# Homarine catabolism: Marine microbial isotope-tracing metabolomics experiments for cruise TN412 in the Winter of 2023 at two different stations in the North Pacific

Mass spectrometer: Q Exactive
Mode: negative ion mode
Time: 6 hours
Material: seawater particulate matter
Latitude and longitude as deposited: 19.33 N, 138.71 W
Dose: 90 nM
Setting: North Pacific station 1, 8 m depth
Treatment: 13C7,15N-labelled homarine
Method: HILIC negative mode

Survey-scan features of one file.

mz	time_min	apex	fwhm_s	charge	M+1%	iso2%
69.008	5.06	1.8e5	21	-	-	-
202.073	5.06	1.4e5	48	-	-	-
174.078	5.06	1.4e5	74	-	-	-
98.035	5.06	1.2e5	40	-	-	-
203.093	5.06	1.1e5	11	-	-	-
135.030	5.06	1.0e5	14	-	-	-
134.059	5.06	9.3e4	40	-	-	-
199.073	5.06	8.2e4	36	-	-	-
227.105	5.06	7.8e4	10	-	-	-
119.035	5.06	7.5e4	17	-	-	-
176.057	5.06	7.1e4	20	-	-	-
94.004	5.06	6.2e4	10	-	-	-
257.116	5.06	5.1e4	14	-	-	-
152.082	5.06	4.9e4	43	-	-	-
178.073	5.06	4.7e4	45	-	-	-
172.051	5.06	4.3e4	7	-	-	-
216.089	5.08	1.3e5	45	-	-	-
156.056	5.08	1.1e5	72	-	-	-
147.030	5.08	8.4e4	27	-	-	-
61.004	5.08	8.3e4	14	-	-	-
199.062	5.08	7.1e4	6	-	-	-
170.046	5.08	6.5e4	20	-	-	-
187.098	5.08	4.5e4	12	-	-	-
201.078	5.09	9.7e4	61	-	-	-
205.073	5.09	5.4e4	28	-	-	-
171.138	5.09	5.0e4	21	-	-	-
283.630	5.09	4.3e4	51	-	-	-
61.027	5.11	8.7e4	14	-	-	-
218.105	5.11	6.4e4	52	-	-	-
187.081	5.11	4.5e4	36	-	-	-
83.035	5.13	6.3e4	12	-	-	-
95.975	5.13	5.1e4	12	-	-	-
212.017	5.14	5.4e4	121	-	-	-
207.088	5.14	4.8e4	6	-	-	-
134.046	5.16	3.1e5	23	-	-	-
119.060	5.16	1.7e5	45	-	-	-
87.008	5.16	1.1e5	32	-	-	-
243.100	5.16	7.7e4	71	-	-	-
215.010	5.17	4.9e4	8	-	-	-
242.105	5.17	4.8e4	36	-	-	-
76.003	5.17	4.4e4	11	-	-	-
85.040	5.20	8.3e4	23	-	-	-
119.043	5.20	5.1e4	48	-	-	-
172.070	5.20	5.0e4	65	-	-	-
215.068	5.23	4.4e4	6	-	-	-
191.057	5.25	5.5e4	72	-	-	-
294.904	5.25	4.5e4	23	-	-	-
96.959	5.25	4.5e4	25	-	-	-
189.089	5.26	6.6e4	32	-	-	-
149.054	5.26	6.2e4	36	-	-	-
122.054	5.26	5.3e4	22	-	-	-
103.029	5.26	4.9e4	51	-	-	-
160.070	5.26	4.9e4	16	-	-	-
134.054	5.26	4.8e4	19	-	-	-
112.039	5.28	5.9e4	19	-	-	-
179.093	5.28	4.3e4	23	-	-	-
115.039	5.29	1.2e5	52	-	-	-
139.006	5.29	4.8e4	17	-	-	-
146.024	5.29	4.8e4	37	-	-	-
61.036	5.31	6.8e4	30	-	-	-
215.105	5.31	4.4e4	17	-	-	-
93.000	5.34	1.7e5	15	-	-	-
283.630	5.34	4.2e4	39	-	-	-
74.990	5.35	5.6e4	13	-	-	-
223.073	5.35	4.4e4	12	-	-	-
473.283	5.35	4.2e4	9	-	-	-
61.017	5.37	1.0e5	8	-	-	-
213.089	5.39	1.3e5	60	-	-	-
84.027	5.39	1.0e5	20	-	-	-
230.105	5.39	7.6e4	86	-	-	-
170.996	5.39	7.4e4	23	-	-	-
129.091	5.39	6.7e4	54	-	-	-
170.047	5.39	4.8e4	15	-	-	-
199.062	5.40	5.2e4	35	-	-	-
205.073	5.40	4.9e4	10	-	-	-
132.039	5.40	4.7e4	8	-	-	-
110.071	5.40	4.2e4	26	-	-	-
215.093	5.42	4.7e4	26	-	-	-
166.062	5.43	7.4e4	21	-	-	-
61.027	5.43	6.2e4	14	-	-	-
72.992	5.43	5.7e4	48	-	-	-
226.110	5.43	4.9e4	12	-	-	-
131.060	5.43	4.6e4	48	-	-	-
61.037	5.43	4.6e4	7	-	-	-
135.067	5.45	2.3e5	28	-	-	-
162.078	5.45	1.8e5	74	-	-	-
173.046	5.45	1.4e5	32	-	-	-
84.019	5.45	1.1e5	16	-	-	-
117.019	5.45	1.0e5	5	-	-	-
66.017	5.45	6.8e4	8	-	-	-
193.073	5.45	6.8e4	75	-	-	-
224.094	5.45	5.6e4	17	-	-	-
152.082	5.45	5.6e4	31	-	-	-
158.054	5.45	4.7e4	26	-	-	-
112.039	5.45	4.7e4	23	-	-	-
111.055	5.46	4.0e5	40	-	-	-
165.077	5.46	1.4e5	29	-	-	-
94.003	5.46	5.8e4	37	-	-	-
172.051	5.48	4.5e4	12	-	-	-
119.043	5.48	4.4e4	9	-	-	-
251.105	5.48	4.3e4	15	-	-	-
95.975	5.48	4.2e4	11	-	-	-
158.035	5.49	5.3e4	33	-	-	-
221.155	5.49	4.3e4	6	-	-	-
213.074	5.51	1.9e5	17	-	-	-
109.051	5.51	1.2e5	13	-	-	-
152.046	5.51	1.2e5	13	-	-	-
73.016	5.51	5.2e4	8	-	-	-
257.116	5.51	5.0e4	12	-	-	-
110.024	5.52	5.8e4	15	-	-	-
80.916	5.52	4.6e4	20	-	-	-
151.050	5.54	6.6e4	12	-	-	-
148.112	5.54	4.2e4	9	-	-	-
129.055	5.55	6.1e4	29	-	-	-
255.100	5.55	5.4e4	44	-	-	-
201.089	5.57	6.7e4	36	-	-	-
61.017	5.58	2.0e5	5	-	-	-
119.048	5.58	7.5e4	13	-	-	-
207.066	5.60	1.2e5	20	-	-	-
312.011	5.60	4.8e4	23	-	-	-
311.169	5.60	4.7e4	8	-	-	-
146.024	5.60	4.2e4	15	-	-	-
151.039	5.61	5.7e4	62	-	-	-
176.046	5.61	4.3e4	14	-	-	-
215.009	5.61	4.2e4	24	-	-	-
123.067	5.63	1.5e5	14	-	-	-
123.019	5.63	9.4e4	11	-	-	-
112.051	5.63	8.3e4	13	-	-	-
125.071	5.63	6.7e4	56	-	-	-
119.043	5.63	6.3e4	7	-	-	-
159.030	5.63	6.3e4	37	-	-	-
164.065	5.63	5.1e4	23	-	-	-
76.003	5.64	5.7e4	18	-	-	-
151.070	5.64	4.5e4	28	-	-	-
96.976	5.66	8.6e4	43	-	-	-
337.906	5.66	6.5e4	44	-	-	-
157.011	5.66	4.9e4	21	-	-	-
294.904	5.66	4.2e4	14	-	-	-
200.057	5.68	8.3e4	13	-	-	-
197.083	5.69	5.9e4	21	-	-	-
134.054	5.69	5.6e4	15	-	-	-
215.105	5.69	4.3e4	16	-	-	-
246.930	5.69	4.2e4	42	-	-	-
166.957	5.71	4.9e4	7	-	-	-
249.977	5.74	4.3e5	538	-	-	-
61.027	5.74	7.1e4	28	-	-	-
473.283	5.74	5.9e4	18	-	-	-
188.905	5.77	6.4e4	6	-	-	-
61.002	5.78	1.9e5	5	-	-	-
316.739	5.78	6.5e4	10	-	-	-
176.093	5.82	5.5e4	13	-	-	-
178.073	5.82	5.4e4	24	-	-	-
171.138	5.82	4.7e4	55	-	-	-
166.062	5.83	5.6e4	7	-	-	-
61.004	5.83	4.9e4	5	-	-	-
211.278	5.83	4.4e4	17	-	-	-
96.959	5.83	4.2e4	16	-	-	-
85.040	5.86	5.8e4	15	-	-	-
222.063	5.86	5.5e4	12	-	-	-
164.057	5.86	4.1e4	7	-	-	-
160.070	5.88	5.8e4	10	-	-	-
187.081	5.88	4.2e4	7	-	-	-
84.044	5.89	1.4e5	84	-	-	-
146.046	5.89	6.9e4	15	-	-	-
158.054	5.89	5.2e4	7	-	-	-
129.045	5.89	4.4e4	8	-	-	-
61.017	5.91	9.3e4	12	-	-	-
155.035	5.91	6.8e4	25	-	-	-
223.073	5.91	4.5e4	7	-	-	-
135.944	5.92	1.7e5	202	-	-	-
61.998	5.92	8.5e4	8	-	-	-
114.935	5.92	6.3e4	54	-	-	-
93.028	5.92	6.2e4	51	-	-	-
191.057	5.92	5.5e4	5	-	-	-
61.027	5.94	7.2e4	39	-	-	-
224.094	5.94	4.3e4	7	-	-	-
62.984	5.95	1.6e5	14	-	-	-
199.170	5.95	4.7e4	16	-	-	-
212.876	5.97	5.1e4	33	-	-	-
231.944	6.00	6.1e4	10	-	-	-
316.921	6.00	4.7e4	7	-	-	-
63.991	6.02	2.9e5	15	-	-	-
61.979	6.02	6.3e4	6	-	-	-
273.077	6.02	5.1e4	10	-	-	-
337.907	6.05	5.7e4	20	-	-	-
239.105	6.06	8.8e4	6	-	-	-
154.087	6.06	7.2e4	65	-	-	-
227.105	6.06	6.2e4	28	-	-	-
212.017	6.06	5.7e4	85	-	-	-
191.057	6.06	4.9e4	8	-	-	-
85.040	6.08	5.3e4	5	-	-	-
180.077	6.08	4.9e4	19	-	-	-
160.070	6.08	4.1e4	5	-	-	-
138.019	6.09	5.8e4	35	-	-	-
61.036	6.11	5.8e4	5	-	-	-
108.044	6.12	4.2e4	15	-	-	-
61.001	6.14	3.2e5	7	-	-	-
187.073	6.15	6.5e4	15	-	-	-
218.105	6.15	5.3e4	12	-	-	-
119.035	6.17	7.3e4	26	-	-	-
